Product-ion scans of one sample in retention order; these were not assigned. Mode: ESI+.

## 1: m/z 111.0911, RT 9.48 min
strong (>30%): 48.042 50.992 55.965 68.073 74.063 81.042 83.060 96.067

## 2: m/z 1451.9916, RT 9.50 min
strong (>30%): 599.501 601.512
medium (5-30%): 260.857 424.385 555.413 575.503 600.492 600.537 601.648 601.805 602.506 602.719 627.521 714.016
weak (<5%): 77.059 95.084 224.281 302.884 570.995 575.561 599.725 600.212 601.711 601.860 1040.166 1116.356 1134.415 1160.564

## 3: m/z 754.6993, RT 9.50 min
strong (>30%): 754.703
medium (5-30%): 452.920 713.407
weak (<5%): 60.998 65.033 82.110 144.089 153.007 208.784 242.069 350.996 353.097 364.083 382.720 412.782 434.114 459.037 468.726 473.226 506.221 562.830 659.578 680.962 684.038 701.367 713.457 737.054 752.367

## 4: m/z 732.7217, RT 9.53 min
strong (>30%): 264.270 280.288 292.296 714.718
medium (5-30%): 241.882 275.771 292.978 293.307 310.310 320.319 362.978 363.448 427.928 432.995 470.420 475.153 476.093 487.224 515.481 592.551 605.430 629.914 679.224 696.706 696.772 714.791 714.898 715.678

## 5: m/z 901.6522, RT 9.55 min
strong (>30%): 51.919 76.008 96.027 116.948 118.040 135.004 145.894 212.879 243.098 258.145 329.395 422.683 442.273 458.289 467.955 507.981 616.833 644.101 655.336 657.342 661.556 681.007 681.232 694.747 763.330 788.931 892.077 899.061

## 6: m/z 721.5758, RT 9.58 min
strong (>30%): 397.269 721.584
medium (5-30%): 59.066 119.160 312.934 397.376
weak (<5%): 50.931 75.933 89.913 120.884 235.123 279.856 352.105 365.164 403.802 420.316 445.121 510.587 517.489 553.615 583.469 621.836

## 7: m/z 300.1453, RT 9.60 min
strong (>30%): 106.065
medium (5-30%): 61.885 67.041 93.062 104.975 106.094 180.030 240.078 240.106 269.148 275.697 278.017 282.120
weak (<5%): 97.065 103.905 137.036 180.074 191.951 218.969 236.096 261.052

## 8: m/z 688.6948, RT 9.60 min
strong (>30%): 292.295 310.306
medium (5-30%): 67.046 78.069 89.060 97.096 123.926 155.168 157.957 212.050 216.810 223.914 229.997 239.120 305.923 310.362 320.316 320.351 442.492 447.155 524.780 556.254 569.844 573.278 646.236 670.672 685.828 688.695

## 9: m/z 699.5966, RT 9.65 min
strong (>30%): 85.103 105.001 105.025 357.272 429.298
medium (5-30%): 71.088 71.105 123.016 127.158 157.930 168.040 170.802 185.869 242.173 265.228 290.118 294.169 321.942 342.238 380.926 401.796 430.180 539.393 617.104 617.389 643.421 693.869 695.396

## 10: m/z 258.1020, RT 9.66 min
strong (>30%): 93.054 106.067
medium (5-30%): 55.055 93.087 93.117 106.100 107.874 156.804 198.780 205.922 240.089 240.145

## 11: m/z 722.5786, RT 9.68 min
strong (>30%): 397.275 722.574
medium (5-30%): 87.060 91.121 101.872 164.934 168.897 215.038 238.179 249.308 380.654 398.273 442.381 480.011 527.075 536.437 549.379 562.665 575.572 596.589 619.932 624.489 630.290 637.576 655.189 691.693 695.080 705.447

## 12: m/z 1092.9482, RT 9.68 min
strong (>30%): 798.755 1092.949
medium (5-30%): 100.100 204.088 204.178 310.259 351.159 354.978 398.131 456.098 609.125 612.662 640.771 667.881 727.681 753.015 755.997 762.841 766.727 782.763 823.622 853.321 870.851 907.763 909.758 909.807 968.417 997.665

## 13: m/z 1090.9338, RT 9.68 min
strong (>30%): 370.225 1090.918
medium (5-30%): 48.018 59.890 82.961 94.106 243.098 407.017 433.295 450.294 458.043 458.227 497.407 531.208 551.968 574.597 598.026 602.592 638.490 654.307 676.353 773.614 790.190 950.164 1002.649 1038.461 1073.731 1083.589

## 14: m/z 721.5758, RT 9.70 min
strong (>30%): 397.275 721.582
medium (5-30%): 42.036 59.062 213.989 369.849 394.927 397.323 397.382 397.882 398.258 522.728 530.047 653.550 712.344
weak (<5%): 227.036 245.936 319.956 358.743 391.136 456.323 469.174 534.669 544.784 595.552 603.241 683.498 684.745

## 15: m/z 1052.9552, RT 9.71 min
strong (>30%): 1034.948 1035.944
medium (5-30%): 95.083 97.095 203.882 205.021 264.272 276.047 277.226 385.452 542.922 545.230 553.264 598.679 681.441 742.658 775.152 952.271 1008.799 1016.947 1017.031 1035.125 1035.243 1035.538 1036.080 1036.164 1036.777 1037.166

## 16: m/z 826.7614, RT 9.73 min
strong (>30%): 826.763
medium (5-30%): 101.933 121.865 182.113 192.059 209.066 254.221 293.052 315.686 325.197 333.893 336.287 366.367 402.833 430.496 433.952 442.865 474.252 604.978 612.461 627.464 661.940 681.307 721.697 756.029 786.900 801.143

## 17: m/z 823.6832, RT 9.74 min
strong (>30%): 359.186 716.791 823.676
medium (5-30%): 54.988 61.078 97.940 99.034 124.934 150.854 190.859 300.691 425.076 465.399 465.499 472.565 508.370 529.383 580.312 590.792 602.508 609.239 609.680 670.376 741.975 787.750 805.786 806.029 814.465

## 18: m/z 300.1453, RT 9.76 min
strong (>30%): 106.066 300.146
medium (5-30%): 62.057 79.057 89.057 93.078 105.882 106.135 108.087 108.978 117.081 118.996 136.074 147.906 149.044 150.061 151.946 162.077 166.161 173.785 214.988 221.048 236.088 252.089

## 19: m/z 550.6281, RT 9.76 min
strong (>30%): 550.626
medium (5-30%): 298.335 469.322 513.236
weak (<5%): 93.022 117.962 158.853 168.137 200.062 204.921 258.729 261.118 282.157 284.353 294.163 320.203 329.242 354.967 387.940 408.189 445.025 449.125 471.275 488.277

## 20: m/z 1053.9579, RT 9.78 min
strong (>30%): 1035.942
medium (5-30%): 135.119 242.927 252.266 264.268 265.271 299.956 494.900 711.639 1005.942 1017.945 1034.931 1036.069 1036.156 1036.242
weak (<5%): 135.155 209.066 273.782 288.935 438.886 678.551 801.761 833.361 837.743 865.486 962.153 1038.479 1053.956

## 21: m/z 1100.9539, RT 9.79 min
strong (>30%): 1100.948
medium (5-30%): 250.826 466.030 476.835 553.180 553.244 1099.326
weak (<5%): 86.120 115.927 181.091 220.020 285.125 326.335 368.669 422.116 438.849 466.875 467.695 488.688 498.061 670.554 702.458 806.615 833.131 926.574 928.247 1007.523 1042.853

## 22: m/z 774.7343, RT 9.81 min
strong (>30%): 739.694
medium (5-30%): 81.073 103.117 171.912 243.211 263.232 265.226 292.911 360.170 373.959 459.470 460.471 475.454 477.485 499.913 553.534 571.603 583.631 599.570 627.548 673.981 689.454 739.942 740.020 740.666 742.690 745.072 748.781

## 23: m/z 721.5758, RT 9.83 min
strong (>30%): 721.571
medium (5-30%): 59.063 397.278 397.369 651.593
weak (<5%): 97.071 117.982 146.040 220.920 241.909 258.276 260.079 270.700 286.296 293.759 311.302 321.388 324.959 351.674 397.754 524.570 593.588 628.155 647.566

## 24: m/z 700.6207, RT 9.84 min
strong (>30%): 143.018 269.294 413.297
medium (5-30%): 51.998 71.087 85.101 115.030 123.028 144.987 151.845 198.174 231.138 231.165 258.248 261.855 353.357 353.972 357.257 374.414 406.729 429.299 430.301 539.795 559.945 615.065 626.997 683.514 695.307

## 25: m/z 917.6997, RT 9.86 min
strong (>30%): 917.700
weak (<5%): 65.088 84.910 84.944 93.034 144.089 153.054 192.937 256.277 260.914 444.789 500.693 502.855 538.582 550.753 587.711 629.832 652.503 674.428 689.092 698.490 723.272 731.638 864.622 882.125 903.209 903.322 913.988

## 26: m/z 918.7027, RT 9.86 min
strong (>30%): 918.694
medium (5-30%): 341.176
weak (<5%): 81.918 109.102 165.067 172.907 180.054 196.005 231.181 292.766 320.881 327.158 330.804 333.663 350.705 402.281 429.763 429.858 431.826 492.348 578.041 602.008 619.536 790.304 802.120 845.242 851.200 900.042

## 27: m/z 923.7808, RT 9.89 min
strong (>30%): 45.045
medium (5-30%): 45.070 46.053 71.986 96.050 96.073 109.098 144.865 205.988 223.038 253.050 258.313 285.945 315.869 350.759 372.685 409.333 433.272 449.076 453.036 490.424 494.198 599.480 624.590 639.755 648.692 880.574 897.978

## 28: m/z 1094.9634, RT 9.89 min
strong (>30%): 1076.948 1094.953
medium (5-30%): 60.068 104.098 112.898 123.111 145.950 151.116 319.290 367.246 376.329 405.998 459.766 502.758 590.401 739.614 762.058 810.704 824.942 828.682 908.421 910.600 958.825 971.038 972.945 983.960 1077.953 1078.955

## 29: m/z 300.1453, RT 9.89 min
strong (>30%): 90.962 93.056 106.066
medium (5-30%): 80.056 80.093 87.061 91.055 93.083 106.871 108.083 108.978 190.042 197.970 209.864 240.134 277.347 298.137 300.145

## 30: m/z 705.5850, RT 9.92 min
strong (>30%): 705.575
medium (5-30%): 97.043 99.114 194.816 203.944 249.278 267.120 322.169 328.343 406.916 439.139 453.664 482.077 492.680 514.402 555.509 657.095 675.622 680.933 702.156
weak (<5%): 138.038 153.093 200.250 232.224 566.845 603.369 633.492 646.280

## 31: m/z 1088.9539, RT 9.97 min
strong (>30%): 1088.962
medium (5-30%): 320.840
weak (<5%): 140.887 211.056 213.063 258.035 325.024 349.932 359.117 385.454 395.762 408.409 438.379 453.224 605.685 609.380 692.961 745.154 784.902 801.286 840.938 892.932 923.689 949.990 967.410 998.789 1000.406 1038.683

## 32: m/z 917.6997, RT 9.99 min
strong (>30%): 917.704
medium (5-30%): 63.921 94.106 149.153 177.096 353.756 355.929 397.344 401.368 441.838 449.887 473.564 557.786 583.249 605.106 705.294 705.539 715.996 717.259 733.830 743.415 748.341 753.773 767.221 806.942 815.302 850.561 905.020

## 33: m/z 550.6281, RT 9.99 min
strong (>30%): 550.624
medium (5-30%): 109.113 278.879 345.678 503.474
weak (<5%): 164.073 178.028 189.128 269.973 284.219 292.108 390.671 436.289 456.544 509.091 512.540 525.965

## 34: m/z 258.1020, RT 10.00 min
strong (>30%): 93.060 106.065
medium (5-30%): 53.959 106.119 109.067 114.999 126.926 128.988 165.961 198.125 201.193 228.901 236.004

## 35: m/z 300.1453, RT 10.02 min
strong (>30%): 93.059 106.066
medium (5-30%): 45.034 93.089 106.123 158.094 172.056 175.173 183.019 184.071 198.189 282.115 286.802 300.146
weak (<5%): 44.959 95.061 121.896 183.146

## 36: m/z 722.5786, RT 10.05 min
strong (>30%): 60.079 398.268 551.298 722.581
medium (5-30%): 65.925 152.057 183.153 198.214 214.988 302.917 308.148 358.961 365.367 397.267 397.303 398.359 399.967 432.303 462.096 609.112 620.190 623.456 663.435 670.629 682.792 690.031 692.991 718.333

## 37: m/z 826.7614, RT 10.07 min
strong (>30%): 826.766
medium (5-30%): 72.929 791.709
weak (<5%): 107.127 130.904 179.087 196.189 198.996 213.857 269.259 337.290 361.895 531.552 532.866 537.382 558.275 599.579 602.845 620.892 626.832 673.101 683.423 710.966 748.294 759.256

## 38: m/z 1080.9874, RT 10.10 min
strong (>30%): 1062.975
medium (5-30%): 264.228 292.298 310.298 770.711 898.717 1032.970 1044.970 1063.359 1063.974
weak (<5%): 277.248 280.305 281.262 435.110 575.962 753.676 754.670 755.697 794.701 801.960 817.766 1034.633 1045.117 1046.200 1046.748 1063.266 1070.840 1081.000

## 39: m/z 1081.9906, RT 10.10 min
strong (>30%): 1063.981
medium (5-30%): 277.214 292.302 735.664 1044.953 1045.977 1062.962 1064.945
weak (<5%): 149.117 179.933 196.784 293.297 430.072 476.473 647.580 683.993 711.762 758.821 771.681 817.529 1033.032 1033.971 1063.109 1065.062 1065.499 1067.034 1069.939 1082.001

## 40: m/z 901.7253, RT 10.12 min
strong (>30%): 901.715
medium (5-30%): 78.004 79.060 203.186 279.225 281.282 460.198 491.381
weak (<5%): 77.888 251.007 255.293 267.920 269.030 305.240 311.981 345.165 484.375 487.312 491.506 507.952 573.702 658.559 713.509 771.170 775.132 821.216 859.395 881.868

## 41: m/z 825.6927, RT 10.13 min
strong (>30%): 825.683
medium (5-30%): 426.829 521.462 571.475
weak (<5%): 155.120 235.998 240.294 253.827 258.073 288.759 336.175 370.291 378.405 383.326 451.758 495.487 516.888 517.014 572.533 575.491 600.466 621.240 646.167 661.954 676.776 678.012 735.775 808.312

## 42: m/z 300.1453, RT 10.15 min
strong (>30%): 93.061 106.066
medium (5-30%): 47.949 64.943 94.084 104.887 132.964 174.879 192.083 193.184 214.790 220.055 246.965 283.232 286.966 291.715 300.143

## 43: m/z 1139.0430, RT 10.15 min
strong (>30%): 59.060 398.801 1062.988
medium (5-30%): 139.092 230.879 257.315 296.830 319.828 322.282 327.698 366.030 445.323 448.969 563.681 597.163 620.663 650.449 650.539 652.238 723.457 804.529 1017.199 1033.009 1045.712 1063.141 1068.872 1069.507 1080.996

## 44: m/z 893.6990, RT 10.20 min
strong (>30%): 893.700
medium (5-30%): 603.527
weak (<5%): 71.991 177.905 180.064 246.026 247.895 256.955 285.776 326.856 495.564 516.522 535.678 611.125 634.273 634.384 637.852 681.201 715.371 718.505 752.858 796.920 821.479 863.764

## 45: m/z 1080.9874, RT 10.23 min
strong (>30%): 1062.977
medium (5-30%): 59.961 239.201 283.890 304.949 326.317 353.313 386.221 405.338 436.828 476.806 491.239 520.535 635.427 660.330 690.408 738.614 754.735 755.685 796.726 798.040 814.710 931.996 1037.276 1044.931 1063.099 1063.966 1069.015

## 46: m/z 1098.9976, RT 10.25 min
strong (>30%): 1062.966 1080.989
medium (5-30%): 60.047 78.981 137.139 179.178 263.232 263.264 329.322 475.445 682.671 737.682 754.680 755.721 796.702 797.843 814.727 1044.950 1063.984 1064.126 1068.707 1081.201 1081.989
weak (<5%): 242.922 391.023 916.714 1015.178 1082.706

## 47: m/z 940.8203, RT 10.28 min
strong (>30%): 59.062 60.082
medium (5-30%): 41.039 60.059
weak (<5%): 153.123 172.115 206.136 211.263 225.130 240.197 265.709 278.768 424.471 501.428 546.542 561.427 572.693 598.707 610.913 686.828 744.805 755.397 771.288 785.384 847.347 899.551 911.141 926.493

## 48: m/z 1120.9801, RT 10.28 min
strong (>30%): 1120.975
weak (<5%): 84.882 136.913 148.137 211.774 256.158 292.039 301.213 307.298 311.828 327.095 351.103 386.763 388.075 438.885 530.480 533.633 549.660 601.286 763.581 786.915 792.064 867.244 966.535 981.333 1014.756 1026.022 1037.313

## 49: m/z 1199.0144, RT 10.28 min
strong (>30%): 1018.956 1180.995 1182.024
medium (5-30%): 161.069 240.263 252.264 252.304 264.273 291.748 348.328 425.937 466.564 603.543 608.978 701.423 956.567 1000.927 1019.100 1019.987 1036.954 1071.502 1148.890 1181.176 1181.920 1182.239 1182.685 1182.876 1184.138

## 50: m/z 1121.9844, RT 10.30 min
strong (>30%): 106.079 1121.968
medium (5-30%): 196.213 241.980 277.077 327.760 470.121 542.548 548.586 570.530 615.917 621.006 637.722 676.503 733.907 812.318 819.539 877.937 903.736 916.644 934.401 961.692 980.989 998.336 1006.521 1034.269 1105.022 1111.141

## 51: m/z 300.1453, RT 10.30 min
strong (>30%): 80.051 93.058 106.067
medium (5-30%): 70.061 93.089 102.011 145.118 178.133 197.131 201.894 208.052 227.857 231.848 232.925 240.220 249.962

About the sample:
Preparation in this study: Tissue extracted with acetonitrile:isopropanol:water (3:3:2), dried and resuspended in 50% acetonitrile; Q-TOF LC-MS/MS, positive mode.
Sample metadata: run type: pooled QC; method: Q-TOF LC-MS/MS positive mode
Data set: Metabolomics Workbench ST000330 - GNPS - Effects of Zinc on GI tract metabolites (Part 1: Esophagus)
